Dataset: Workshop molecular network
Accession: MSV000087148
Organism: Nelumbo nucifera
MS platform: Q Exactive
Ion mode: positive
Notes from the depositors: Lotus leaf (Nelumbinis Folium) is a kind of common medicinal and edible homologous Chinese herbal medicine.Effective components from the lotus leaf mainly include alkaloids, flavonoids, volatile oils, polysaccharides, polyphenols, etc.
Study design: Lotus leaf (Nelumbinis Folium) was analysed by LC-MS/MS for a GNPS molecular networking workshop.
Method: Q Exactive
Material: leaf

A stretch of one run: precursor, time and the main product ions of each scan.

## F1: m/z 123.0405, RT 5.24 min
strong (>30%): 56.9655 79.0183 88.0235
medium (5-30%): 70.0131 82.0142 100.0246
weak (<5%): 62.9297 101.0254 118.0350

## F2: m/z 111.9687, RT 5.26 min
strong (>30%): 72.9377 87.0044
medium (5-30%): 70.9424 77.9992 88.0046 96.0097
weak (<5%): 70.9585 89.0023

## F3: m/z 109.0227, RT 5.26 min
strong (>30%): 87.0044
medium (5-30%): 77.9992 86.0068 96.0096
weak (<5%): 72.9376

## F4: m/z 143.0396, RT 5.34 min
strong (>30%): 56.9429 72.9377 84.9601 113.9637 120.0236 121.9661
medium (5-30%): 55.9351 60.9871 62.9297 74.9533 78.9975 90.9481 97.9690 102.0133 103.9557 118.9674 128.9506 131.9740

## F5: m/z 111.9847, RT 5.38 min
strong (>30%): 72.9377 87.0044
medium (5-30%): 70.9424 77.9992 88.0045 96.0096
weak (<5%): 70.9584 89.0023 90.9481

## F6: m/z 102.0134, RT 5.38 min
strong (>30%): 56.9655 79.0183
medium (5-30%): 70.0131 84.9601 88.0235
weak (<5%): 58.0658 60.0451

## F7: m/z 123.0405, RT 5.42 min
strong (>30%): 56.9655 70.0131 79.0183 88.0235
medium (5-30%): 82.0142 100.0246
weak (<5%): 62.9297 81.0148 118.0350

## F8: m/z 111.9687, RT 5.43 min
strong (>30%): 87.0045
medium (5-30%): 70.9424 72.9377 77.9993 88.0045 96.0097
weak (<5%): 70.9584 89.0025 90.9481 97.0100

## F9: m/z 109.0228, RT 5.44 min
strong (>30%): 87.0044
medium (5-30%): 77.9992 86.0068 96.0096
weak (<5%): 72.9376

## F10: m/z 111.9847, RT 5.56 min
strong (>30%): 72.9377 87.0044
medium (5-30%): 70.9424 77.9992 88.0045 96.0096
weak (<5%): 70.9584 89.0024 90.9479 97.0097

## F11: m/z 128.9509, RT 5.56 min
strong (>30%): 87.0044 113.9638 128.9507
medium (5-30%): 55.9351 70.9424 70.9584 72.9376 77.9992 86.0068 88.9688 96.0097 111.9685
weak (<5%): 56.9429 78.9975 89.9402

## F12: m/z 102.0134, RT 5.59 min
strong (>30%): 56.9655 79.0183
medium (5-30%): 70.0131 84.9601 88.0235
weak (<5%): 58.0658 60.0451

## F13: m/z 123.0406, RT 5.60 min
strong (>30%): 56.9655 79.0183 88.0235
medium (5-30%): 70.0131 82.0142 100.0246
weak (<5%): 62.9297 81.0147

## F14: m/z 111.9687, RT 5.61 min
strong (>30%): 87.0044
medium (5-30%): 70.9424 72.9377 77.9992 88.0045 96.0097
weak (<5%): 89.0023 90.9480

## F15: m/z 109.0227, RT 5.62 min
strong (>30%): 87.0044
medium (5-30%): 77.9992 86.0068 96.0096
weak (<5%): 72.9376

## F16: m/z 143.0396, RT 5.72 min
strong (>30%): 56.9429 72.9377 84.9601 113.9638 120.0236 121.9662
medium (5-30%): 55.9351 60.9872 62.9297 74.9534 78.9975 79.0184 90.9480 97.9691 102.0133 103.9558 118.9674 128.9507

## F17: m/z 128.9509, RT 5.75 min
strong (>30%): 87.0044 113.9638
medium (5-30%): 55.9351 70.9424 70.9584 72.9377 77.9992 86.0068 96.0096 111.9685 128.9507
weak (<5%): 88.9688

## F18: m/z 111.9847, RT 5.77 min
strong (>30%): 72.9377 87.0044
medium (5-30%): 70.9424 77.9993 88.0045 96.0096
weak (<5%): 70.9584 89.0023 90.9479 97.0096

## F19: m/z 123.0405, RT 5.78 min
strong (>30%): 56.9655 70.0131 79.0183 88.0235
medium (5-30%): 82.0142 100.0246
weak (<5%): 62.9297

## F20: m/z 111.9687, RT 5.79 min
strong (>30%): 87.0044
medium (5-30%): 70.9424 72.9376 77.9992 88.0045 96.0096
weak (<5%): 70.9583 89.0023 90.9479

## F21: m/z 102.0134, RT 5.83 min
strong (>30%): 56.9655 79.0183
medium (5-30%): 70.0131 84.9601 88.0235
weak (<5%): 58.0658 60.0451

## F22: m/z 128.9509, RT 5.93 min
strong (>30%): 87.0045 113.9638
medium (5-30%): 55.9351 70.9424 77.9993 86.0068 96.0097 111.9685 128.9507
weak (<5%): 70.9585 72.9377 88.9688

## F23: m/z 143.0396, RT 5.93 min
strong (>30%): 56.9429 72.9377 84.9602 113.9638 120.0237 121.9662
medium (5-30%): 55.9351 60.9872 62.9298 70.0132 74.9534 78.9976 79.0184 97.9691 102.0133 103.9559 118.9675 128.9506

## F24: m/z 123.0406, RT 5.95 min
strong (>30%): 56.9655 79.0183 88.0235
medium (5-30%): 70.0131 82.0142 100.0246
weak (<5%): 62.9297 86.0261

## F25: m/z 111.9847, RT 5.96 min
strong (>30%): 87.0044
medium (5-30%): 70.9424 72.9377 77.9992 88.0045 96.0097
weak (<5%): 70.9585 89.0023 90.9480 97.0098

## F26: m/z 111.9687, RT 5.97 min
strong (>30%): 87.0045
medium (5-30%): 70.9424 72.9377 77.9992 88.0044 96.0096
weak (<5%): 89.0024 90.9481

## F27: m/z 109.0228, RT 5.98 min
strong (>30%): 87.0044
medium (5-30%): 77.9992 86.0068 96.0096
weak (<5%): 72.9376

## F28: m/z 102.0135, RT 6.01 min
strong (>30%): 56.9655 79.0183
medium (5-30%): 70.0131 84.9601 88.0235
weak (<5%): 58.0658 60.0451

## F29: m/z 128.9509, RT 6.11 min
strong (>30%): 87.0045 113.9638
medium (5-30%): 55.9351 70.9424 70.9584 72.9377 77.9992 86.0068 88.9688 96.0097 111.9685 128.9507
weak (<5%): 89.9403

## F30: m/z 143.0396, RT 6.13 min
strong (>30%): 56.9429 72.9377 84.9601 113.9638 120.0236 121.9662
medium (5-30%): 55.9351 60.9871 70.0131 74.9534 78.9975 79.0184 88.0235 97.9690 102.0133 103.9558 118.9675 128.9507

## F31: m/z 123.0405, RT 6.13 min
strong (>30%): 56.9655 79.0183 88.0235
medium (5-30%): 70.0131 82.0142 100.0246
weak (<5%): 81.0147

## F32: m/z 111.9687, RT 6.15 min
strong (>30%): 87.0044
medium (5-30%): 70.9424 72.9377 77.9992 88.0045 96.0096
weak (<5%): 89.0022

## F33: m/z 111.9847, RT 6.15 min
strong (>30%): 87.0044
medium (5-30%): 70.9424 72.9377 77.9992 88.0045 89.0022 96.0096
weak (<5%): 70.9585 90.9481 97.0097

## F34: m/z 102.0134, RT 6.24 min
strong (>30%): 56.9655 79.0183
medium (5-30%): 70.0132 84.9601 88.0235
weak (<5%): 58.0658 60.0451

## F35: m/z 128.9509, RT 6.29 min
strong (>30%): 87.0044 113.9638
medium (5-30%): 55.9351 70.9424 77.9992 86.0068 96.0097 111.9685 128.9507
weak (<5%): 70.9584 72.9376 78.9975 88.9688

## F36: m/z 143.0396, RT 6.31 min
strong (>30%): 56.9429 84.9601 113.9637 120.0236 121.9662
medium (5-30%): 55.9351 60.9871 70.0132 72.9377 74.9533 78.9974 79.0184 88.0236 97.9690 102.0133 103.9558 118.9674 128.9508

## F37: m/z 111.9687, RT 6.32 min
strong (>30%): 87.0044
medium (5-30%): 70.9424 72.9377 77.9993 88.0044 96.0097
weak (<5%): 70.9584 89.0022 90.9480

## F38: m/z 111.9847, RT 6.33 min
strong (>30%): 87.0044
medium (5-30%): 70.9424 72.9377 77.9992 88.0045 96.0096
weak (<5%): 70.9584 89.0023 90.9480 97.0098

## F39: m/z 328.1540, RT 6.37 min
strong (>30%): 98.9845 236.8773 264.8722 282.8828 328.1536
medium (5-30%): 174.9918 208.8827 218.8669 226.8931 237.9079 246.8617 254.8880 262.8771 265.8738 313.1303
weak (<5%): 219.8971 312.1217 314.1339

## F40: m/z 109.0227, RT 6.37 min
strong (>30%): 87.0044
medium (5-30%): 77.9992 86.0068 96.0096
weak (<5%): 72.9376

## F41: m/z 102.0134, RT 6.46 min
strong (>30%): 56.9655 79.0183
medium (5-30%): 70.0131 88.0235
weak (<5%): 58.0658 60.0451 84.9601

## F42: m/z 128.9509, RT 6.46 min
strong (>30%): 87.0044 113.9638
medium (5-30%): 55.9351 70.9424 77.9992 86.0068 96.0096 111.9685 128.9507
weak (<5%): 70.9584 72.9376 88.9687

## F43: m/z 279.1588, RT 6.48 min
strong (>30%): 149.0232 249.0907
medium (5-30%): 57.0706 84.9602 113.9641 150.0267 197.8911 208.8833 219.8972 226.8937 236.8767 237.9080 239.9068 254.8828 255.8809
weak (<5%): 219.0815 250.0948 253.8802

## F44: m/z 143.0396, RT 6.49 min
strong (>30%): 72.9376 84.9601 113.9637 120.0236 121.9661
medium (5-30%): 55.9351 56.9429 60.9871 62.9297 70.0131 74.9534 78.9975 79.0183 97.9690 102.0133 103.9559 118.9675 128.9507

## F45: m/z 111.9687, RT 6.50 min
strong (>30%): 87.0044
medium (5-30%): 70.9424 72.9377 77.9992 88.0046 96.0097
weak (<5%): 70.9584 89.0023 90.9480 97.0098

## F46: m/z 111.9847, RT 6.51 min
strong (>30%): 87.0045
medium (5-30%): 70.9424 72.9377 77.9992 88.0045 96.0097
weak (<5%): 89.0023 90.9481

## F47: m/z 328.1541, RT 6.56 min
strong (>30%): 98.9845 236.8774 264.8723 282.8828 328.1537
medium (5-30%): 174.9920 208.8827 226.8932 237.9076 246.8617 254.8880 262.8766 265.8752 313.1298
weak (<5%): 84.9601 218.8674 312.1233 314.1331

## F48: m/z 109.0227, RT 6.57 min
strong (>30%): 87.0044
medium (5-30%): 77.9992 86.0068 96.0096
weak (<5%): 72.9376

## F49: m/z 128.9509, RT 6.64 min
strong (>30%): 87.0044 113.9637
medium (5-30%): 55.9351 70.9423 77.9992 86.0068 96.0096 111.9684 128.9506
weak (<5%): 70.9584 72.9376 78.9975 88.9688

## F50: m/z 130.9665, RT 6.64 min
strong (>30%): 72.9376 87.0044 113.9637
medium (5-30%): 77.9992 88.0045 89.0023 89.9402 90.9480 97.0096 128.9507
weak (<5%): 55.9350 70.9423 86.0068 96.0096 111.9684 115.9640

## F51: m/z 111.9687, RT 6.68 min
strong (>30%): 87.0045
medium (5-30%): 70.9424 72.9377 77.9992 88.0046 96.0097
weak (<5%): 79.0183 89.0021 90.9481

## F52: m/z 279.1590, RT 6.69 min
strong (>30%): 149.0231 249.0905
medium (5-30%): 57.0706 84.9601 150.0265 197.8908 208.8827 226.8943 236.8770 237.9082 239.9063 253.8807 254.8830 255.8805
weak (<5%): 198.8909 216.8890 219.8970 250.0947

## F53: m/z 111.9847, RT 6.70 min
strong (>30%): 87.0044
medium (5-30%): 70.9423 72.9377 77.9992 88.0044 89.0022 96.0096
weak (<5%): 90.9480 97.0098

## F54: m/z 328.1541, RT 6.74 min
strong (>30%): 98.9845 264.8724 328.1538
medium (5-30%): 174.9917 208.8828 226.8933 236.8774 237.9080 246.8616 254.8880 262.8770 282.8828 313.1298
weak (<5%): 218.8660 265.8743 314.1328

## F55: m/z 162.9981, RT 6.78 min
strong (>30%): 82.0143 84.9602 100.0247 128.9507
medium (5-30%): 72.9377 80.9455 101.9502 113.9638 114.9563 118.0350 121.9577 123.0402 139.9819 140.9724 146.9610
weak (<5%): 88.9688 138.0341 141.9699

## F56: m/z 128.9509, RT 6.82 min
strong (>30%): 87.0044 113.9638
medium (5-30%): 55.9351 70.9424 77.9992 86.0069 96.0096 111.9685 128.9507
weak (<5%): 70.9584 72.9377 78.9976 88.9688

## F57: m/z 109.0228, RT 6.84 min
strong (>30%): 87.0044
medium (5-30%): 77.9992 86.0068 96.0096
weak (<5%): 72.9376

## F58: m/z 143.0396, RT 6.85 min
strong (>30%): 84.9601 113.9638 120.0236 121.9661
medium (5-30%): 56.9429 60.9871 62.9297 70.0132 72.9377 78.9975 79.0183 88.0236 97.9691 101.9502 102.0133 103.9558 118.9675 128.9507

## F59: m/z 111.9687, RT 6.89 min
strong (>30%): 87.0045
medium (5-30%): 70.9424 72.9377 77.9993 88.0045 96.0097
weak (<5%): 89.0023

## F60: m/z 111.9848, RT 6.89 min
strong (>30%): 87.0044
medium (5-30%): 70.9424 72.9377 77.9993 88.0046 96.0097
weak (<5%): 89.0022 90.9482 97.0098

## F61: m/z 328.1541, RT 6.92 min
strong (>30%): 98.9845 264.8723 328.1537
medium (5-30%): 174.9913 208.8826 226.8930 236.8773 237.9076 246.8617 254.8879 282.8829 313.1302
weak (<5%): 84.9602 218.8661 219.8966 262.8761 265.8751 312.1225

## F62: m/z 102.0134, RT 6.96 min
strong (>30%): 56.9655 79.0183
medium (5-30%): 70.0131 88.0235
weak (<5%): 58.0658 60.0451 84.9601

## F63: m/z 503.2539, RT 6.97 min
strong (>30%): 206.1174
medium (5-30%): 204.1022 207.1204 297.1353 298.1406 329.1254 503.2550
weak (<5%): 299.0608

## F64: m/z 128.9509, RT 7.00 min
strong (>30%): 87.0044 113.9638
medium (5-30%): 55.9351 70.9424 77.9992 86.0068 96.0097 111.9685 128.9507
weak (<5%): 70.9584 72.9377 78.9976 88.9689

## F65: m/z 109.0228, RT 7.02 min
strong (>30%): 87.0044
medium (5-30%): 77.9992 86.0068 96.0096
weak (<5%): 72.9376

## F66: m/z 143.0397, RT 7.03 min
strong (>30%): 84.9601 113.9638 120.0237
medium (5-30%): 56.9429 60.9872 70.0132 72.9377 78.9975 79.0184 88.0235 97.0079 97.9691 101.9502 102.0133 103.9558 118.9675 121.9662
weak (<5%): 128.9508

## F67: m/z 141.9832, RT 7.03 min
strong (>30%): 102.0133 113.9638 120.0236
medium (5-30%): 56.9429 60.9872 70.0131 72.9377 78.9975 79.0184 82.0142 84.9601 88.0235 97.9692 100.0246 101.9502 116.9725 118.9675
weak (<5%): 90.9482

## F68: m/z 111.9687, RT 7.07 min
strong (>30%): 87.0044
medium (5-30%): 70.9424 72.9377 77.9992 88.0045 96.0096
weak (<5%): 89.0022 97.0098

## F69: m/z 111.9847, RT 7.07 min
strong (>30%): 87.0045
medium (5-30%): 70.9424 72.9377 77.9993 88.0045 96.0097
weak (<5%): 70.9585 89.0022 90.9482 97.0098

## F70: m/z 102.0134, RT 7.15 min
strong (>30%): 56.9655 79.0184
medium (5-30%): 70.0132 88.0235
weak (<5%): 60.0451 84.9601

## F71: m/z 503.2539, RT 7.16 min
strong (>30%): 206.1172
medium (5-30%): 204.1012 207.1204 297.1351 298.1419 329.1234 503.2527
weak (<5%): 330.1293

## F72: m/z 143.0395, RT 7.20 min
strong (>30%): 84.9601 113.9638 120.0236
medium (5-30%): 56.9429 60.9871 70.0132 72.9377 78.9975 79.0183 88.0235 97.0079 97.9691 101.9502 102.0133 103.9557 118.9676 121.9662
weak (<5%): 62.9297

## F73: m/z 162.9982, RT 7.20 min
strong (>30%): 82.0142 84.9602 100.0247 139.9820
medium (5-30%): 72.9377 80.9456 101.9501 113.9638 114.9564 116.9649 118.0350 121.9577 123.0401 128.9507 138.0341 140.9722 141.9700 146.9611

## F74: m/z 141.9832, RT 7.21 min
strong (>30%): 113.9638 120.0236
medium (5-30%): 56.9429 60.9871 70.0132 72.9377 74.9533 78.9976 79.0184 82.0142 84.9601 88.0235 97.9691 100.0246 101.9502 102.0133 116.9724 118.9675
